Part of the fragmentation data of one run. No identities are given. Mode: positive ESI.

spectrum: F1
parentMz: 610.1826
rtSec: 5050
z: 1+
mz: [415.0360,400.9837,355.0692,299.0612,285.0091,283.2630,281.0509,239.0943,221.0837,149.0446]
ab: [91,117,999,180,316,94,151,129,277,161]

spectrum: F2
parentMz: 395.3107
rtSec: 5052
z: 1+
mz: [378.2959,377.2725,359.3746,337.3030,335.2240,321.2516,193.2102,151.0728,123.0918,109.1358]
ab: [180,999,170,124,252,71,72,146,80,125]

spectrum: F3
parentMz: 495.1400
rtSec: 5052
mz: [439.2025,383.1402,327.0775,259.0646,217.0175]
ab: [357,276,86,999,28]

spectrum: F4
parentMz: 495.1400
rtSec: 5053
mz: [477.4484,476.4334,450.4147,439.2437,435.3190,259.7915,259.0585]
ab: [86,41,20,297,50,24,999]

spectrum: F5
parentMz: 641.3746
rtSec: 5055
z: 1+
mz: [624.5341,623.5320,622.6661,605.4339,583.5281,581.4573,565.3539,511.5256,283.2958,195.0229]
ab: [481,999,391,189,238,436,207,203,310,508]

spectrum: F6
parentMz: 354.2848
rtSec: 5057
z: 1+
mz: [337.2253,336.3891,175.0534,103.0497]
ab: [323,72,717,999]

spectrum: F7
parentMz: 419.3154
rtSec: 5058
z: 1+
mz: [401.3205,359.1491,293.1754,289.0063,275.0608,261.2246,149.0377,127.0424,85.0806,71.0558]
ab: [171,57,261,80,999,65,94,690,215,91]

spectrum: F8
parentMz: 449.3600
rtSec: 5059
mz: [431.3575,309.1953,308.2459,291.1657,290.1716,289.0551,142.0959,141.0851,99.1204,85.0831]
ab: [981,396,260,974,999,380,578,824,265,235]

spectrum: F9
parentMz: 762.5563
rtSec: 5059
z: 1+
mz: [663.4510,607.3905,551.3271,495.2652,185.0768,184.0731,100.1121]
ab: [26,107,157,86,38,795,999]

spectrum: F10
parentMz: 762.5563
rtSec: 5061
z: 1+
mz: [745.7292,744.7466,743.9938,702.5531,664.4800,663.4694,607.4318,577.5812,183.9978]
ab: [26,68,22,21,30,999,87,22,164]

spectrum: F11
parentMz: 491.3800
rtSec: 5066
mz: [491.3862,474.3961,473.3907,455.3491,449.8997,435.2453,433.3436,431.3293,403.3189,392.3387]
ab: [578,142,999,123,98,135,119,291,185,142]

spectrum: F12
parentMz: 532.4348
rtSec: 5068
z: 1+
mz: [515.4195,514.3936,497.3445,474.4632,473.5187,472.4467,471.5746,456.4347,433.3556,419.1243]
ab: [999,784,84,137,77,178,77,82,332,69]

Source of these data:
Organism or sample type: Mus musculus
Acquired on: LTQ Orbitrap Velos
Material: lung
Method: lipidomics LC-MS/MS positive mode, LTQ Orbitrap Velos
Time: 1 days
Treatment: mock infection (PBS)
Project: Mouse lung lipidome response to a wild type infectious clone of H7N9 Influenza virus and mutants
